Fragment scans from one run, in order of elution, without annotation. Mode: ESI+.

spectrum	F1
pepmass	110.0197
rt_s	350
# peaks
98.5109=1.00
//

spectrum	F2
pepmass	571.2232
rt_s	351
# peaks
125.0975=0.05, 133.0824=0.05, 155.1010=0.07,
165.0942=0.05, 178.9916=0.05, 181.1282=0.07,
198.0469=0.06, 199.0301=0.07, 205.1449=0.06,
225.0987=0.05, 231.0269=0.06, 235.1272=0.07,
249.0359=0.07, 263.1937=0.05, 265.1703=0.06,
297.2061=0.06, 299.2000=0.06, 313.0058=0.06,
313.1569=0.05, 315.1619=0.07, 350.1964=0.06,
355.1868=0.06, 359.1976=0.18, 360.1995=0.07,
367.1652=0.06, 403.2226=0.08, 447.2393=0.12,
447.2819=0.06, 491.2676=1.00, 492.2714=0.34,
493.2786=0.06, 552.0357=0.05, 555.3572=0.07,
569.2197=0.07, 569.3281=0.08, 571.2227=0.93
//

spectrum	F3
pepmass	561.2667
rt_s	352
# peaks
120.0824=0.08, 124.9895=0.11, 133.0872=0.09,
149.0926=0.09, 150.1393=0.09, 155.1722=0.17,
155.1899=0.20, 160.9846=0.12, 163.1484=0.08,
177.1102=0.22, 195.1353=0.11, 199.0986=0.11,
221.9345=0.08, 225.0090=0.10, 226.1043=0.08,
232.1339=0.10, 239.1359=0.10, 243.2170=0.09,
271.1440=0.10, 279.2006=0.09, 282.2786=0.09,
287.2545=0.15, 291.1894=0.08, 310.9406=0.09,
327.1999=0.32, 328.2150=0.09, 421.2723=0.14,
433.2537=0.08, 481.3761=1.00, 482.3770=0.24,
483.3743=0.10, 539.2864=0.08, 559.3171=0.24,
559.3460=0.15, 559.3748=0.16, 561.2678=0.48
//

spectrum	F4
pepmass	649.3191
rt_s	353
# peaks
117.0916=0.01, 133.0837=0.02, 157.1023=0.01,
161.0881=0.01, 161.1185=0.01, 168.1477=0.01,
177.1027=0.03, 222.1449=0.02, 227.1857=0.02,
243.1134=0.01, 255.2421=0.02, 293.2056=0.02,
297.2328=0.02, 298.2445=0.04, 309.1349=0.01,
326.1611=0.01, 331.2116=0.01, 335.2147=0.02,
337.1029=0.02, 339.1575=0.01, 339.2769=0.02,
369.0789=0.01, 375.2299=0.01, 411.1685=0.02,
458.2908=0.03, 529.3705=0.17, 530.3736=0.06,
545.3721=0.02, 547.3527=0.01, 547.4105=0.01,
569.4214=0.11, 570.4332=0.03, 571.4330=0.02,
647.3995=0.02, 647.4485=0.02, 649.3211=1.00
//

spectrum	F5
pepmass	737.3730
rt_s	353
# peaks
135.1143=0.02, 177.1132=0.03, 184.0838=0.02,
194.1205=0.02, 195.1233=0.02, 245.1866=0.01,
249.1549=0.02, 257.1930=0.02, 283.1494=0.02,
287.1470=0.04, 300.2614=0.01, 319.2406=0.02,
349.1145=0.02, 367.1062=0.02, 369.2252=0.02,
381.1705=0.07, 382.1685=0.02, 397.2626=0.02,
399.1699=0.09, 399.2679=0.05, 400.2769=0.03,
413.1892=0.02, 429.1537=0.02, 429.2234=0.01,
545.3956=0.02, 617.4282=0.12, 618.4267=0.03,
635.4626=0.02, 636.4348=0.04, 637.4420=0.08,
657.3777=0.02, 657.4764=0.05, 658.4066=0.01,
658.4873=0.03, 735.4484=0.03, 737.3738=1.00
//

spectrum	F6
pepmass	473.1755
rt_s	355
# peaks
139.0702=0.04, 177.1124=0.04, 179.0523=0.04,
198.9280=0.05, 211.9297=0.07, 216.9451=0.07,
227.0627=0.06, 252.0824=0.05, 269.0865=0.05,
278.1069=0.04, 279.1093=0.07, 281.1163=0.13,
283.1319=0.16, 284.1373=0.08, 299.1343=0.10,
301.1436=0.30, 319.1564=0.17, 320.1564=0.06,
331.1967=0.05, 337.1655=0.13, 391.1232=0.35,
392.1155=0.06, 392.1340=0.06, 408.1414=0.08,
409.1305=0.47, 410.1428=0.16, 425.1532=0.07,
427.1429=1.00, 428.1485=0.37, 429.1480=0.05,
430.1441=0.07, 431.1521=0.05, 432.1461=0.31,
450.1660=0.36, 451.1627=0.09, 471.2824=0.05
//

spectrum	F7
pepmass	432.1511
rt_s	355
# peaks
133.0882=0.07, 165.0906=0.06, 170.1021=0.07,
180.1137=0.06, 182.1062=0.07, 191.1417=0.05,
197.0104=0.05, 201.1459=0.07, 211.1468=0.07,
213.9267=0.06, 215.1304=0.09, 216.9438=0.09,
229.9356=0.14, 252.9637=0.10, 259.2108=0.07,
263.0756=0.05, 279.1061=0.06, 281.1221=0.05,
283.1380=0.17, 284.1356=0.07, 286.0494=0.07,
299.1286=0.15, 299.2052=0.07, 301.1443=0.16,
306.1744=0.05, 319.1508=0.16, 391.1216=0.36,
393.2319=0.06, 408.1508=0.06, 409.1366=0.43,
410.1414=0.15, 427.1421=1.00, 428.1441=0.09,
429.1482=0.12, 430.3540=0.19, 432.1483=0.07
//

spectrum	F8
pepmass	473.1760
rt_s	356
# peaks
88.0493=0.07, 111.0794=0.07, 163.1370=0.06,
180.9221=0.11, 197.0294=0.09, 207.0890=0.06,
216.9416=0.07, 235.1193=0.07, 241.0789=0.06,
254.9683=0.06, 259.1563=0.07, 279.1090=0.12,
281.1172=0.07, 283.1396=0.09, 299.1250=0.20,
301.1474=0.19, 319.1511=0.20, 320.1603=0.13,
337.1672=0.08, 391.1241=0.55, 392.1307=0.08,
393.1371=0.10, 407.1595=0.08, 409.1309=0.66,
410.1278=0.08, 411.1386=0.12, 425.1526=0.06,
427.1438=1.00, 428.1474=0.19, 428.3335=0.06,
429.1451=0.10, 430.1583=0.09, 432.1456=0.25,
433.1605=0.14, 450.1609=0.31, 467.1983=0.06
//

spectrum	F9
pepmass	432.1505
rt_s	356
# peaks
85.0973=0.09, 121.0994=0.09, 177.1050=0.07,
181.1273=0.09, 211.2042=0.08, 216.9878=0.11,
229.9424=0.10, 233.2309=0.10, 237.9579=0.09,
270.2236=0.09, 274.2444=0.07, 279.1107=0.09,
283.1344=0.18, 287.1708=0.10, 305.1836=0.09,
319.1574=0.20, 337.1692=0.09, 361.1166=0.09,
365.2130=0.10, 385.1307=0.13, 391.1219=0.42,
391.4263=0.10, 393.1175=0.09, 393.1585=0.11,
403.1481=0.08, 408.1515=0.10, 409.1396=0.35,
411.1400=0.09, 413.3040=0.07, 414.3342=0.07,
427.1437=1.00, 428.1452=0.14, 429.1475=0.18,
429.2953=0.08, 430.2433=0.08, 430.3515=0.19
//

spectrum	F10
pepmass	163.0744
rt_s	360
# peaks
105.0319=0.47, 163.0759=1.00
//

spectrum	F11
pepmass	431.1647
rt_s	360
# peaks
113.9627=0.22, 131.9731=0.44, 147.1224=0.14,
173.1535=0.10, 187.0372=0.10, 211.9313=0.99,
224.1770=0.11, 229.9447=0.50, 231.0799=0.10,
233.0933=0.16, 234.0986=0.13, 252.1835=0.09,
269.1617=0.34, 285.1616=0.22, 286.1826=0.12,
287.1666=0.89, 288.1649=0.23, 296.2084=0.10,
305.1720=0.11, 328.1893=0.24, 329.1888=0.11,
351.1919=0.10, 366.1263=0.09, 367.1207=0.18,
369.1683=0.10, 385.1343=0.50, 386.1435=0.18,
386.8322=0.13, 403.1437=1.00, 404.1459=0.16,
407.1713=0.09, 408.1509=0.62, 409.1453=0.22,
426.1567=0.88, 427.1665=0.36, 429.2782=0.30
//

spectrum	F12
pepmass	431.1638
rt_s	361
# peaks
113.9633=0.15, 126.9847=0.12, 193.9191=0.15,
209.0549=0.09, 211.9296=0.51, 212.9295=0.09,
229.9379=0.72, 234.9485=0.10, 252.9352=0.10,
263.1068=0.09, 266.1363=0.10, 269.1588=0.42,
279.1773=0.09, 283.1414=0.09, 284.1828=0.10,
285.1630=0.14, 287.1678=0.73, 288.1711=0.29,
301.8746=0.11, 305.1787=0.18, 310.3147=0.09,
333.1586=0.10, 369.1512=0.14, 385.1308=0.26,
386.1316=0.13, 388.8239=0.13, 390.1314=0.18,
391.1400=0.17, 403.1452=1.00, 404.1367=0.18,
408.1462=0.60, 409.1335=0.09, 426.1593=0.66,
428.1484=0.09, 429.2586=0.17, 431.1583=0.17
//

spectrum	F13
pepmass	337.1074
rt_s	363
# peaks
119.0846=0.11, 142.9396=0.15, 149.0245=0.17,
161.0974=0.12, 191.1013=0.11, 255.0581=0.08,
263.0803=0.11, 275.2023=0.11, 293.2202=0.14,
294.2367=0.11, 320.2278=0.09, 331.0945=0.13,
335.2170=0.21, 335.2744=0.19, 337.1051=1.00
//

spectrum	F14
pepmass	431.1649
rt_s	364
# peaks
113.9649=0.54, 131.9735=0.41, 163.0727=0.32,
172.9826=0.16, 183.1093=0.24, 190.1509=0.18,
190.9482=0.19, 191.9207=0.18, 195.9926=0.16,
203.1826=0.17, 211.9276=0.40, 225.1436=0.16,
229.9444=0.36, 265.1292=0.19, 269.1575=0.42,
282.1235=0.22, 287.1657=1.00, 288.1710=0.29,
305.1786=0.34, 311.2511=0.16, 328.1895=0.49,
331.2155=0.16, 367.1344=0.29, 377.2805=0.17,
379.2875=0.19, 385.1328=0.92, 390.1271=0.19,
394.2985=0.24, 403.1364=0.59, 404.1473=0.26,
408.1445=0.38, 409.1479=0.49, 410.2156=0.16,
426.1517=0.60, 429.3050=0.31, 429.3335=0.16
//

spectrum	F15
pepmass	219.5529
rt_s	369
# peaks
95.0479=0.03, 105.0333=1.00, 106.0383=0.11,
112.9662=0.03, 113.9615=0.02, 116.9663=0.03,
126.9682=0.03, 134.9778=0.03, 148.9922=0.02,
150.9896=0.04, 161.0070=0.03, 168.9980=0.04,
177.1263=0.02, 187.0051=0.03, 191.0162=0.04,
197.0076=0.03, 198.0156=0.03, 200.9819=0.04,
209.0245=0.12, 212.9862=0.18, 215.0226=0.03
//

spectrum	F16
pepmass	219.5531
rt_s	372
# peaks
105.0325=1.00, 106.0364=0.14, 109.9915=0.03,
125.0942=0.04, 136.9704=0.03, 137.1326=0.04,
150.9793=0.11, 160.9764=0.03, 163.0722=0.06,
168.9933=0.06, 170.9769=0.04, 191.0183=0.04,
191.0596=0.03, 192.0070=0.02, 200.0938=0.04,
201.1846=0.05, 202.1211=0.03, 205.0175=0.04,
209.0229=0.12, 212.9815=0.06, 215.0236=0.06
//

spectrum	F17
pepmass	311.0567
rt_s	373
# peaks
109.1045=0.39, 131.1005=0.43, 152.9729=0.25,
165.0626=0.15, 181.1214=0.31, 187.1036=0.45,
205.0225=0.23, 206.0277=0.62, 209.0303=0.32,
210.0223=0.43, 233.9049=0.37, 235.0051=0.96,
242.8975=0.17, 245.9615=0.20, 246.9567=0.27,
247.0820=0.21, 253.0196=1.00, 253.1485=0.28,
255.8629=0.25, 256.0380=0.25, 271.2671=0.31,
278.2212=0.34, 280.3033=0.30, 281.1365=0.31,
281.3043=0.33, 291.1592=0.26, 291.2234=0.20,
309.2023=0.39, 311.0539=0.46
//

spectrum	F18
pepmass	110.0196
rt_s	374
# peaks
87.0023=0.60, 98.5111=1.00, 98.9383=0.15,
102.5985=0.04
//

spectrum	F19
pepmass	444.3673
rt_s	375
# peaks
103.0340=0.09, 109.0630=0.08, 113.9626=0.21,
121.0967=0.08, 132.9733=0.10, 149.1295=0.07,
153.0872=0.08, 209.9376=0.09, 211.9323=0.23,
213.9290=0.08, 226.0439=0.07, 227.1988=0.17,
229.9431=0.35, 234.9467=0.13, 238.1206=0.08,
247.1247=0.07, 247.9559=0.08, 255.0693=0.08,
267.1815=0.09, 275.0638=0.08, 275.1172=0.08,
279.2492=0.11, 283.2611=0.28, 301.1868=0.11,
315.1619=0.12, 322.1994=0.08, 340.3210=0.10,
371.1540=0.15, 381.1368=0.25, 385.2753=0.10,
420.1778=0.07, 422.1423=0.07, 423.1740=0.07,
429.3637=0.09, 440.1838=0.08, 444.3727=1.00
//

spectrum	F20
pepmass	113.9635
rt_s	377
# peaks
90.9470=0.06, 113.9625=1.00
//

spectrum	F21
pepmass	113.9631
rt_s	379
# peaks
108.9578=0.17, 113.9650=1.00
//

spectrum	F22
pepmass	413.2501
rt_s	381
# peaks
132.1009=0.01, 231.0906=0.01, 309.2777=0.02,
355.2410=0.01, 394.3259=0.01, 413.2491=1.00
//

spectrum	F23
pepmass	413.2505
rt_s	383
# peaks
89.0568=0.09, 93.0673=0.03, 95.0868=0.03,
113.0921=0.02, 132.1017=0.08, 133.0779=0.02,
151.0950=0.23, 152.0933=0.02, 183.0416=0.03,
202.1634=0.02, 203.1177=0.03, 207.0798=0.02,
215.1344=0.03, 219.1697=0.03, 221.0095=0.03,
227.2326=0.04, 231.0493=0.02, 232.0848=0.02,
245.2317=0.04, 263.1974=0.03, 271.1632=0.02,
287.0505=0.04, 296.1332=0.02, 309.2769=0.04,
313.1444=0.02, 329.2368=0.02, 331.2665=0.03,
333.2992=0.47, 334.2997=0.12, 334.8560=0.03,
352.2251=0.02, 377.0146=0.03, 393.1505=0.02,
407.7428=0.02, 411.0856=0.03, 413.2540=1.00
//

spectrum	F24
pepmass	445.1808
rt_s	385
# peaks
89.0576=0.10, 111.1132=0.11, 113.9649=0.30,
122.1053=0.11, 131.9739=0.32, 181.1575=0.12,
184.0710=0.10, 193.9190=0.14, 199.0344=0.09,
211.1290=0.09, 211.9303=0.59, 227.9520=0.09,
229.9421=0.70, 230.9430=0.15, 243.0804=0.09,
257.1184=0.09, 267.1655=0.09, 281.8784=0.10,
283.1649=0.26, 299.1693=0.14, 301.1794=0.93,
302.1968=0.09, 319.1928=0.13, 342.2017=0.16,
367.2574=0.09, 399.1503=0.52, 400.1573=0.19,
404.1539=0.28, 404.8436=0.10, 406.2061=0.10,
415.1850=0.09, 417.1578=1.00, 418.1609=0.24,
422.1654=0.54, 440.1747=0.48, 443.2925=0.16
//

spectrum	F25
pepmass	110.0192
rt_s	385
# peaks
77.9969=0.44, 87.0041=1.00, 90.9470=0.26,
96.0066=0.15, 99.9459=0.23
//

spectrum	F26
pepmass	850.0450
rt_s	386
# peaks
137.1306=0.03, 225.1488=0.03, 227.1222=0.04,
228.1252=0.04, 229.9218=0.03, 232.9223=0.03,
236.9581=0.03, 246.9211=0.07, 247.9289=0.03,
267.1728=0.03, 283.2584=0.06, 285.1665=0.04,
301.0841=0.04, 337.9512=0.03, 340.9193=0.05,
367.2506=0.03, 410.1028=0.04, 428.1873=0.03,
431.9457=0.06, 440.2852=0.03, 460.9798=0.03,
463.0026=0.03, 503.9539=0.03, 543.9604=0.06,
560.3766=0.03, 567.0084=0.03, 583.9791=0.04,
637.0037=0.03, 655.9936=0.03, 675.9899=0.11,
676.9955=0.06, 789.5439=0.04, 807.9962=1.00,
808.9979=0.14, 847.5035=0.05, 850.0405=0.26
//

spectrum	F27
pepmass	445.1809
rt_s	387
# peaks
89.0572=0.17, 93.0717=0.16, 113.9654=0.25,
149.0562=0.16, 193.9232=0.28, 211.9319=0.21,
229.9366=0.38, 245.0923=0.21, 253.1508=0.16,
282.1754=0.15, 283.1676=0.17, 299.1593=0.18,
300.1644=0.18, 301.1878=0.72, 302.1862=0.21,
319.1927=0.25, 331.1964=0.15, 342.2076=0.17,
381.1358=0.56, 382.1481=0.24, 386.1302=0.18,
398.2126=0.20, 399.1440=0.38, 400.1548=0.29,
403.1792=0.21, 415.1706=0.17, 417.1575=0.86,
418.1648=0.17, 419.1641=0.21, 422.1743=0.68,
423.1629=0.15, 440.1790=1.00, 441.2073=0.20,
443.2004=0.17, 443.2983=0.44, 445.1765=0.24
//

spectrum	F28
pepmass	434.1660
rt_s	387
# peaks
109.0775=0.04, 113.1327=0.07, 133.0833=0.05,
159.0089=0.06, 197.0782=0.04, 213.0169=0.05,
244.9264=0.06, 247.1189=0.05, 261.1123=0.04,
262.8825=0.05, 279.1783=0.05, 285.1497=0.05,
286.1580=0.06, 287.1688=0.06, 293.1683=0.04,
309.2699=0.04, 313.1787=0.06, 327.2274=0.06,
329.2092=0.05, 330.2155=0.05, 331.1932=1.00,
332.1921=0.28, 349.2040=0.09, 350.1903=0.05,
355.1775=0.05, 372.2135=0.14, 373.1873=0.05,
375.2836=0.04, 393.1250=0.05, 395.1271=0.07,
411.1493=0.21, 412.1427=0.04, 414.3217=0.06,
429.1534=0.08, 431.1721=0.09, 432.3005=0.05
//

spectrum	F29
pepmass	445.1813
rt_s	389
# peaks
86.0974=0.19, 117.0892=0.22, 131.9723=0.22,
133.1038=0.20, 134.1043=0.25, 149.9818=0.20,
151.9775=0.20, 193.0670=0.19, 193.9210=0.29,
197.1345=0.20, 205.9898=0.19, 211.9300=0.27,
212.1428=0.26, 227.1361=0.20, 229.9397=0.72,
271.0705=0.21, 283.1736=0.50, 298.1573=0.27,
299.1615=0.43, 301.1891=0.43, 301.2544=0.28,
302.1778=0.22, 335.1721=0.23, 373.3207=0.19,
393.0900=0.20, 399.1520=0.94, 404.8362=0.18,
416.1487=0.19, 417.1610=1.00, 417.2444=0.19,
418.1675=0.20, 419.1645=0.27, 422.1621=0.82,
425.1698=0.23, 441.1859=0.35, 443.3228=0.25
//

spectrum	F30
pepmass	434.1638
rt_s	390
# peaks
109.0959=0.05, 148.9840=0.06, 169.0341=0.05,
172.9895=0.05, 202.0363=0.06, 206.1594=0.05,
207.0802=0.05, 214.1167=0.05, 231.0113=0.07,
263.1043=0.07, 277.2081=0.05, 285.1555=0.10,
287.1600=0.09, 293.1542=0.06, 309.1399=0.05,
309.2785=0.05, 311.1642=0.09, 311.2824=0.05,
312.2921=0.05, 329.1888=0.16, 330.1765=0.08,
330.2052=0.09, 331.1910=1.00, 332.1875=0.12,
349.2043=0.16, 352.1931=0.05, 353.2166=0.07,
371.2010=0.05, 372.2169=0.18, 373.2146=0.05,
390.0852=0.06, 393.1302=0.06, 396.2426=0.07,
411.1458=0.25, 412.1496=0.07, 431.2809=0.06
//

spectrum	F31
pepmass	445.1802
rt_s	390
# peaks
113.9617=0.36, 118.0886=0.22, 121.0988=0.22,
127.1144=0.20, 129.9803=0.20, 131.9744=0.21,
132.1038=0.19, 142.9357=0.25, 175.0724=0.24,
181.0317=0.19, 191.1008=0.24, 211.9291=0.31,
221.1229=0.21, 231.0158=0.22, 247.1250=0.24,
282.1700=0.21, 283.1616=0.41, 284.1898=0.20,
301.1795=0.79, 303.1347=0.24, 303.1954=0.25,
307.1924=0.20, 315.1718=0.27, 342.1997=0.36,
359.2282=0.20, 399.1477=0.98, 404.1651=0.21,
407.1224=0.25, 417.1564=1.00, 418.1651=0.29,
422.1630=0.71, 423.1699=0.29, 427.3574=0.25,
440.1741=0.56, 443.2667=0.21, 443.3458=0.29
//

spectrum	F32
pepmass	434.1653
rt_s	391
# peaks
107.0872=0.07, 121.0975=0.06, 123.0783=0.10,
167.0147=0.08, 172.0546=0.07, 178.9962=0.09,
193.0906=0.06, 203.0076=0.06, 228.0555=0.08,
265.1776=0.06, 269.1552=0.06, 276.1652=0.08,
285.1531=0.12, 287.1627=0.07, 296.1366=0.07,
313.1727=0.06, 329.1808=0.10, 330.1721=0.07,
331.1953=1.00, 332.1952=0.11, 335.0746=0.07,
339.2919=0.06, 347.2097=0.08, 353.1776=0.06,
357.1974=0.08, 366.1829=0.06, 370.1853=0.10,
372.2182=0.08, 373.2296=0.09, 396.3354=0.09,
411.1439=0.53, 414.1658=0.08, 415.1741=0.07,
429.1685=0.17, 432.3741=0.06, 434.1631=0.08
//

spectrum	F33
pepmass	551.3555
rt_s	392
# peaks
115.9595=0.14, 154.0619=0.05, 191.0201=0.05,
204.9569=0.08, 223.0762=0.05, 229.9176=0.09,
229.9411=0.06, 231.1337=0.04, 246.9135=0.05,
248.9147=0.04, 250.9099=0.08, 259.9433=0.04,
261.1099=0.05, 267.0128=0.04, 271.2767=0.04,
287.2629=0.05, 299.1282=0.07, 299.2471=0.05,
301.1736=0.05, 313.1762=0.05, 314.1835=0.04,
321.9243=0.07, 326.2811=0.04, 337.1031=0.05,
362.7201=0.05, 371.2238=0.04, 438.2670=0.05,
508.9963=0.05, 526.9951=0.08, 527.4983=0.04,
536.9969=0.05, 538.9904=0.04, 543.9625=0.04,
548.3702=0.05, 549.3237=0.05, 551.3539=1.00
//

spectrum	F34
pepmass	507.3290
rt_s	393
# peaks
97.0633=0.03, 101.1216=0.04, 127.0243=0.03,
127.1177=0.04, 139.0744=0.04, 171.1199=0.03,
180.0603=0.04, 187.0076=0.03, 189.1685=0.03,
207.0502=0.04, 209.0824=0.03, 221.1366=0.05,
225.1890=0.02, 243.1185=0.03, 248.2104=0.04,
251.0424=0.03, 271.2643=0.03, 273.2330=0.03,
283.1687=0.03, 285.2328=0.03, 292.2014=0.03,
297.1949=0.05, 299.1335=0.03, 306.0025=0.03,
309.2840=0.06, 319.1616=0.04, 320.2354=0.03,
321.2473=0.05, 331.1967=0.02, 333.2110=0.03,
335.2865=0.03, 360.2246=0.02, 483.1633=0.03,
505.2313=0.03, 505.3406=0.08, 507.3271=1.00
//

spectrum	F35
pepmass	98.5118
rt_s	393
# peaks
77.9980=0.63, 81.9357=1.00, 87.0033=0.63,
90.9466=0.50
//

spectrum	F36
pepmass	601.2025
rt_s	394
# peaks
94.0677=0.03, 119.0807=0.03, 133.0852=0.03,
135.0889=0.03, 135.1177=0.04, 155.0733=0.03,
177.1125=0.04, 205.2021=0.03, 214.9990=0.03,
227.0648=0.03, 233.0838=0.05, 259.0817=0.03,
267.1801=0.02, 269.1277=0.03, 282.0900=0.02,
283.2695=0.03, 319.2122=0.05, 381.0933=0.05,
382.0919=0.03, 385.2358=0.04, 389.1879=0.03,
401.2699=0.04, 408.2030=0.03, 413.1931=0.03,
415.2466=0.04, 422.3203=0.02, 457.0513=0.03,
479.1619=0.05, 480.1648=0.02, 540.4193=0.02,
543.0357=0.03, 597.2025=0.03, 599.2031=0.06,
599.3572=0.06, 599.3979=0.04, 601.2029=1.00
//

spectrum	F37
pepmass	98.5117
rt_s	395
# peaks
77.9998=0.85, 78.0397=0.27, 87.0029=1.00,
96.0081=0.64
//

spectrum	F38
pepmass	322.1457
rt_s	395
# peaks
95.0843=0.03, 117.0876=0.03, 123.1126=0.03,
134.9727=0.02, 139.0231=0.05, 146.9878=0.02,
151.0167=0.02, 165.0337=0.03, 171.0369=0.02,
173.1301=0.02, 174.1365=0.02, 175.0779=0.03,
175.9736=0.04, 179.0502=0.03, 192.0516=0.03,
192.1358=0.03, 193.0663=0.04, 195.0843=0.04,
197.0263=0.04, 199.0109=0.04, 201.1717=0.04,
210.0338=0.03, 215.0365=0.08, 222.0700=0.02,
239.2036=0.02, 240.9978=0.03, 259.1823=0.03,
279.1000=0.05, 281.1164=0.05, 297.0053=0.02,
297.1161=0.07, 298.0581=0.03, 299.1306=1.00,
300.1342=0.20, 301.1323=0.03, 305.2464=0.06
//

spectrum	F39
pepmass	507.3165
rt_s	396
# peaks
97.1030=0.10, 112.0852=0.12, 125.0925=0.10,
165.1310=0.08, 169.0889=0.08, 172.1437=0.10,
177.1179=0.09, 179.0496=0.10, 184.0694=0.10,
191.1697=0.11, 220.1223=0.11, 221.1481=0.10,
227.1996=0.11, 229.1947=0.11, 232.1345=0.16,
235.0747=0.09, 245.1557=0.07, 264.2428=0.11,
265.1010=0.09, 265.1424=0.09, 279.0685=0.08,
293.0728=0.15, 294.1225=0.08, 299.1347=0.37,
300.1434=0.14, 311.1833=0.12, 316.1416=0.09,
327.2045=0.12, 349.2005=0.08, 377.2210=0.08,
448.3632=0.08, 483.9612=0.10, 489.3691=0.07,
496.1596=0.09, 505.3170=0.17, 507.3231=1.00
//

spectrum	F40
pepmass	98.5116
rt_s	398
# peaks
77.9987=0.12, 87.0021=1.00, 90.9464=0.29
//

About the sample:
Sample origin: Homo sapiens
Acquired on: maXis
Preparation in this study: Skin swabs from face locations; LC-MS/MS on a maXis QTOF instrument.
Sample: treatment: no cleanser (washout, water only); time: end of washout, week 4; material: facial skin swab
Study: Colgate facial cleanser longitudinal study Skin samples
